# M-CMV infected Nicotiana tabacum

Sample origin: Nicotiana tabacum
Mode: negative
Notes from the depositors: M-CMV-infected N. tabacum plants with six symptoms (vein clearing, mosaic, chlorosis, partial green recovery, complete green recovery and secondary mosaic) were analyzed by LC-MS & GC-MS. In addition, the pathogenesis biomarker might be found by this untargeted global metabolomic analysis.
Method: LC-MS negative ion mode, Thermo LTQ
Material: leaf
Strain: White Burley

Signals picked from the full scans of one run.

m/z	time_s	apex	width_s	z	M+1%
191.0	33	5.9e4	2	1	7
173.0	33	1.6e4	2	-	-
132.9	36	3.6e6	3	1	4
194.8	36	2.4e5	2	1	3
230.9	36	1.1e5	2	-	-
266.8	36	8.3e4	3	1	9
115.1	36	5.5e4	3	1	9
117.2	36	3.7e4	3	1	9
103.1	36	3.4e4	3	-	-
292.7	36	1.4e4	2	-	-
259.0	36	9.1e3	4	-	-
233.0	36	8.9e3	4	-	-
356.9	36	7.2e3	4	1	4
275.0	36	8.2e4	3	-	-
144.9	36	4.6e4	2	-	-
274.0	36	1.9e4	4	-	-
266.2	36	1.4e4	3	-	-
306.9	36	8.7e3	4	-	-
145.9	37	9.6e4	2	-	-
351.0	37	1.2e4	2	-	-
277.0	37	8.1e3	3	-	-
309.0	37	7.8e3	4	-	-
427.0	37	7.0e3	2	-	-
244.0	37	6.2e3	2	-	-
209.0	37	4.3e4	4	-	-
173.0	37	1.9e4	2	1	20
193.1	37	1.6e4	2	-	-
289.0	37	9.1e3	3	-	-
325.0	37	8.4e3	1	-	-
207.0	37	7.6e3	3	-	-
387.1	37	7.0e3	1	-	-
291.1	37	6.9e3	2	-	-
352.1	37	6.1e3	2	-	-
424.0	37	5.9e3	3	-	-
302.1	37	5.8e3	3	-	-
445.1	37	5.8e3	3	-	-
269.0	37	5.6e3	3	-	-
462.9	37	5.5e3	3	-	-
96.9	37	4.7e5	3	1	4
98.9	37	1.4e5	2	1	3
81.0	37	5.7e4	2	1	8
105.0	37	4.2e4	6	-	-
83.0	37	1.9e4	2	-	-
170.9	37	1.9e4	2	-	-
113.0	37	1.8e4	2	-	-
128.9	37	1.7e4	2	-	-
229.0	37	1.6e4	2	-	-
305.0	37	8.3e3	3	-	-
154.9	37	8.3e3	2	-	-
93.0	37	8.2e3	2	-	-
252.9	37	7.8e3	4	-	-
327.0	37	7.8e3	2	-	-
287.0	37	7.8e3	2	-	-
201.0	37	7.5e3	2	-	-
474.9	37	7.4e3	1	-	-
301.0	37	6.7e3	2	-	-
378.8	37	6.6e3	3	-	-
515.7	37	6.5e3	1	-	-
384.9	37	6.4e3	5	-	-
496.8	37	6.4e3	2	-	-
484.1	37	6.4e3	1	-	-
355.9	37	6.2e3	1	-	-
512.8	37	6.2e3	3	-	-
464.0	37	6.1e3	5	-	-
441.0	37	6.1e3	2	-	-
251.0	37	5.7e3	3	-	-
590.8	37	5.7e3	1	-	-
520.9	37	5.5e3	6	-	-
338.9	37	5.5e3	3	-	-
152.9	37	5.5e3	2	-	-
402.0	37	5.4e3	3	-	-
280.0	37	5.4e3	2	-	-
323.0	37	5.3e3	5	-	-
500.9	37	5.3e3	3	-	-
420.9	37	5.3e3	3	-	-
321.0	37	5.3e3	7	-	-
127.0	37	5.3e3	2	-	-
348.0	37	5.1e3	2	-	-
110.8	38	3.5e4	3	-	-
245.0	38	1.2e4	5	-	-
284.9	38	1.1e4	4	-	-
246.9	38	9.9e3	2	-	-
264.9	38	8.2e3	3	-	-
140.9	38	8.2e3	2	-	-
282.9	38	6.8e3	2	-	-
550.7	38	6.0e3	1	-	-
203.0	38	6.0e3	3	-	-
516.8	38	5.9e3	2	-	-
303.1	38	5.7e3	3	-	-
548.7	38	5.7e3	3	-	-
476.9	38	5.6e3	2	-	-
416.8	38	5.4e3	2	-	-
135.0	38	1.4e5	4	-	-
108.9	38	3.8e4	2	-	-
210.0	38	1.0e4	2	-	-
211.0	38	9.4e3	2	-	-
183.0	38	8.2e3	3	-	-
198.0	38	5.3e3	3	-	-
125.0	39	8.5e4	2	1	4
135.9	39	5.8e4	2	-	-
235.9	39	2.4e4	2	-	-
138.0	39	2.2e4	2	1	14
131.1	39	1.9e4	6	-	-
136.9	39	1.6e4	2	-	-
236.9	39	1.6e4	2	-	-
234.8	39	1.4e4	2	-	-
292.1	39	9.3e3	2	-	-
254.0	39	8.9e3	3	-	-
309.8	39	6.7e3	1	-	-
237.9	39	6.2e3	2	-	-
335.8	39	5.7e3	3	-	-
334.7	39	5.5e3	2	-	-
412.0	39	5.2e3	3	-	-
124.0	39	1.9e5	3	-	-
163.0	39	1.3e5	2	1	6
162.0	39	7.6e4	2	-	-
260.9	39	2.2e4	2	-	-
263.9	39	2.0e4	2	-	-
262.8	39	1.7e4	2	-	-
261.9	39	1.6e4	2	-	-
360.8	39	9.7e3	3	-	-
336.8	39	9.6e3	3	-	-
108.0	39	8.8e3	2	-	-
362.0	39	7.7e3	3	-	-
337.9	39	6.5e3	4	-	-
436.7	39	6.3e3	4	-	-
438.9	39	6.2e3	4	1	45
246.1	40	9.7e3	3	-	-
219.0	40	7.5e3	8	-	-
145.1	40	9.5e4	3	-	-
248.2	40	1.9e4	2	-	-
331.1	40	8.1e3	3	-	-
369.0	40	6.0e3	3	-	-
191.1	40	2.0e5	3	1	7
249.1	40	9.4e4	2	1	11
332.2	40	4.7e4	2	1	19
325.1	40	4.7e4	2	1	15
232.1	40	3.9e4	2	1	22
118.1	40	3.3e4	2	-	-
372.2	40	2.6e4	2	-	-
123.3	40	2.5e4	2	-	-
149.1	40	2.2e4	5	-	-
305.2	40	2.1e4	2	-	-
298.1	40	1.6e4	2	-	-
371.0	40	1.6e4	3	-	-
286.0	40	1.4e4	3	-	-
168.3	40	1.3e4	2	1	16
362.9	40	1.1e4	3	-	-
378.1	40	1.0e4	2	-	-
102.1	40	9.8e3	8	-	-
166.2	40	9.7e3	6	-	-
104.1	40	9.3e3	3	-	-
329.1	40	8.2e3	2	-	-
318.2	40	8.1e3	2	-	-
410.0	40	8.0e3	2	-	-
348.9	40	7.6e3	2	-	-
322.0	40	7.1e3	3	-	-
550.0	40	6.8e3	2	-	-
377.3	40	5.6e3	2	-	-
621.9	40	5.3e3	2	-	-
336.2	40	5.3e3	3	-	-
186.1	41	5.2e5	2	1	8
185.2	41	1.6e5	2	-	-
366.0	41	1.4e5	2	1	29
222.1	41	1.3e5	3	-	-
373.1	41	7.3e4	2	1	31
224.1	41	5.4e4	3	-	-
184.3	41	4.0e4	2	-	-
119.1	41	3.7e4	4	-	-
404.0	41	2.9e4	2	1	20
365.1	41	2.7e4	2	-	-
167.2	41	2.2e4	3	-	-
221.2	41	2.0e4	2	-	-
411.2	41	1.4e4	2	-	-
358.4	41	1.2e4	3	-	-
129.1	41	1.2e4	10	-	-
83.0	41	9.7e3	3	-	-
315.0	41	9.5e3	4	-	-
239.1	41	8.6e3	3	1	27
403.0	41	6.8e3	3	-	-
148.2	41	6.8e3	4	-	-
426.1	41	6.1e3	3	-	-
179.1	41	1.1e6	3	1	6
215.0	41	2.6e5	3	1	8
217.1	41	8.8e4	3	1	8
359.0	41	7.0e4	2	1	19
225.1	41	5.3e4	3	1	20
278.9	41	2.0e4	4	-	-
341.1	41	1.5e4	3	1	35
381.0	41	9.1e3	3	1	39
388.0	41	8.6e3	2	-	-
144.1	41	7.3e3	3	-	-
567.8	41	5.4e3	5	1	44
133.1	42	7.4e4	6	1	10
143.1	42	2.4e4	3	-	-
397.0	42	2.0e4	3	1	17
151.2	42	9.5e3	3	-	-
242.0	42	1.0e5	4	1	9
89.1	42	4.4e4	6	1	14
87.0	42	2.9e4	3	-	-
101.1	42	1.3e4	10	-	-
208.1	42	8.0e3	3	-	-
121.1	42	7.5e3	33	-	-
207.0	42	6.0e3	4	-	-
159.1	42	5.5e3	8	-	-
147.1	43	1.2e4	18	-	-
364.1	43	1.1e4	2	-	-
88.3	43	1.2e4	6	-	-
175.1	43	1.1e4	2	1	15
103.1	43	8.5e3	6	-	-
128.1	43	7.5e3	2	-	-
91.0	44	3.6e4	6	-	-
132.2	44	6.3e3	3	-	-
161.0	44	7.4e4	11	-	-
137.0	44	8.0e3	4	-	-
355.1	44	7.6e3	3	1	39
114.1	44	2.6e4	2	-	-
260.2	44	8.3e3	3	-	-
189.1	44	6.0e3	3	-	-
453.2	45	2.0e4	2	1	21
437.2	45	7.9e3	3	1	41
259.0	45	7.8e3	3	-	-
415.2	45	6.9e4	2	1	16
253.1	46	2.6e4	3	-	-
160.3	46	2.3e4	3	-	-
157.1	46	6.8e3	8	-	-
158.1	46	1.1e4	2	-	-
284.1	47	8.5e3	3	-	-
283.2	47	5.7e3	10	-	-
222.7	48	2.4e4	28	-	-
188.1	48	1.5e4	2	-	-
173.1	49	6.7e3	3	-	-
341.1	49	2.4e5	2	1	12
404.1	49	2.1e4	2	1	14
683.1	49	2.1e4	1	1	29
422.8	49	1.7e4	2	1	16
363.1	49	1.5e4	2	1	31
721.2	49	1.4e4	2	1	24
377.1	49	1.4e4	2	-	-
387.0	49	1.2e4	2	1	30
440.8	49	1.1e4	3	1	20
705.2	49	7.5e3	2	1	35
379.2	50	9.5e3	2	-	-
116.1	52	2.2e4	3	-	-
174.1	53	6.6e3	2	-	-
260.1	54	8.2e3	2	-	-
329.1	57	1.1e4	3	1	16
395.1	61	1.8e4	2	1	15
197.1	61	1.4e4	2	1	9
151.0	64	3.3e5	2	1	7
208.9	64	1.3e4	2	1	19
312.6	64	8.2e3	2	-	-
343.1	64	8.0e3	2	1	31
148.1	65	5.7e3	2	-	-
279.0	66	6.4e3	3	-	-
122.0	68	5.4e3	5	-	-
246.9	70	2.9e4	2	1	11
123.1	70	1.1e4	3	-	-
203.1	70	6.2e3	2	-	-
218.0	71	2.1e5	2	1	9
309.2	71	1.0e4	2	1	20
180.0	71	1.2e4	5	-	-
150.1	71	5.9e3	5	-	-
168.0	73	3.2e4	2	1	10
187.1	74	6.6e3	3	-	-
244.0	76	2.5e4	3	1	13
297.1	77	6.3e3	2	1	20
328.9	80	9.3e3	2	1	19
315.1	82	5.2e4	2	1	13
558.8	82	7.9e3	1	-	-
243.0	82	2.3e5	2	1	11
306.1	82	2.1e4	2	1	22
111.1	82	1.5e4	2	-	-
487.0	82	1.5e4	1	1	19
289.1	82	7.0e3	2	1	24
283.2	82	6.8e3	3	1	26
279.0	83	3.2e4	2	1	10
281.0	83	1.1e4	2	1	11
377.0	83	9.9e3	2	1	20
133.0	83	5.4e5	2	1	6
191.0	83	7.3e3	2	-	-
130.1	84	3.6e4	3	1	13
341.1	85	1.4e4	2	1	17
218.1	86	8.0e4	2	1	11
237.0	86	2.1e4	2	1	11
243.0	86	6.5e4	2	1	10
346.1	87	1.3e4	2	1	12
216.0	88	8.9e3	2	-	-
166.1	88	8.7e3	3	-	-
352.9	89	6.0e3	2	1	28
515.2	90	1.1e4	3	1	28
285.0	93	1.7e4	2	1	15
385.1	94	4.3e4	2	1	20
282.1	95	1.3e4	1	-	-
207.0	95	7.5e3	2	1	16
353.1	95	2.6e4	3	1	23
299.1	95	5.2e3	2	1	15
134.0	96	2.1e5	2	1	9
196.9	96	2.3e4	2	1	10
170.0	96	8.2e3	2	-	-
293.1	96	7.9e3	2	-	-
260.9	96	1.6e4	2	1	13
293.1	99	1.3e4	2	1	13
446.3	99	8.4e3	2	1	23
357.2	100	6.5e3	2	-	-
309.1	100	9.4e3	2	1	18
330.1	103	1.7e4	2	1	18
355.0	103	7.6e3	2	1	21
136.0	104	1.7e4	3	-	-
187.0	104	8.9e3	2	1	14
372.2	105	5.7e3	2	-	-
385.1	106	1.1e4	2	1	21
307.1	108	6.8e3	2	1	15
251.1	108	2.2e4	2	1	12
287.0	109	9.4e3	2	1	16
355.0	112	1.9e4	2	1	18
337.1	113	7.3e3	2	-	-
172.1	115	1.8e5	2	1	10
315.1	115	7.7e3	2	-	-
171.1	115	8.5e4	2	-	-
170.1	115	6.2e4	2	-	-
169.1	115	2.0e4	2	-	-
146.0	115	6.0e3	32	-	-
337.1	116	1.6e5	2	1	17
353.1	116	2.9e4	2	1	18
164.1	117	1.2e5	2	1	14
515.2	118	6.2e3	3	1	23
186.0	121	1.6e4	2	-	-
504.2	124	6.0e3	2	1	23
353.2	124	6.4e3	2	1	24
337.1	127	6.3e3	2	1	21
182.0	127	6.1e3	2	-	-
367.1	129	7.1e4	1	1	18
529.3	129	8.5e3	2	1	25
208.1	130	1.1e6	2	1	12
417.1	130	1.8e5	2	1	27
207.1	130	8.0e4	3	-	-
254.2	130	1.7e4	3	-	-
439.3	130	1.3e4	2	1	20
664.4	130	1.2e4	2	1	47
648.4	130	1.1e4	2	1	60
455.3	130	7.9e3	2	1	36
626.1	130	7.5e3	2	1	48
253.4	130	7.1e3	2	-	-
415.4	130	1.0e4	2	-	-
203.1	131	3.5e4	2	1	11
288.9	132	8.5e3	2	1	17
245.1	132	7.4e3	2	-	-
337.1	137	3.4e4	3	1	17
279.1	140	1.1e4	2	1	15
513.2	140	9.3e3	10	1	28
307.2	140	5.5e3	2	1	21
349.1	141	1.0e4	2	-	-
368.0	143	8.3e3	2	1	17
299.2	144	1.5e4	2	1	17
337.2	145	8.1e4	2	1	17
421.1	147	2.1e4	2	1	21
195.0	147	7.8e3	2	1	10
515.1	148	5.7e3	2	1	36
351.2	149	3.5e4	2	1	17
349.1	149	1.4e4	2	-	-
191.0	152	1.5e4	2	1	14
367.1	153	1.1e4	2	1	15
126.1	154	1.9e4	2	1	15
467.3	154	2.0e4	2	1	20
371.1	157	8.4e3	2	1	20
269.1	158	5.7e3	2	1	17
319.1	160	3.5e4	1	1	17
467.2	160	5.9e3	2	1	24
275.1	161	1.6e4	2	1	17
481.2	163	9.0e3	8	1	24
319.1	164	2.2e4	2	1	19
449.2	166	1.4e4	3	1	24
472.3	167	2.3e4	2	1	24
395.1	168	5.1e3	3	1	20
697.1	169	5.6e3	2	1	38
171.1	169	1.1e4	7	-	-
203.0	169	5.3e3	3	1	13
537.0	170	6.5e3	3	1	30
164.1	171	8.0e3	4	-	-
837.0	172	5.5e3	2	1	38
387.0	174	8.8e3	2	1	21
686.4	175	2.4e4	2	1	38
293.1	175	6.4e3	2	-	-
397.0	176	1.6e5	2	1	31
399.0	176	1.1e5	2	1	25
234.0	176	1.2e4	2	1	15
243.9	176	8.6e3	3	1	25
821.0	176	8.4e3	2	1	52
634.2	176	8.1e3	2	1	40
236.1	176	6.7e3	2	-	-
819.0	176	6.1e3	2	1	83
823.1	176	6.0e3	2	1	39
198.1	176	1.5e6	2	1	11
419.2	176	1.3e4	2	1	25
600.1	176	1.1e4	3	1	36
421.2	176	9.9e3	2	1	22
620.2	176	9.4e3	2	1	39
636.2	176	9.1e3	2	-	-
281.9	176	8.4e3	3	-	-
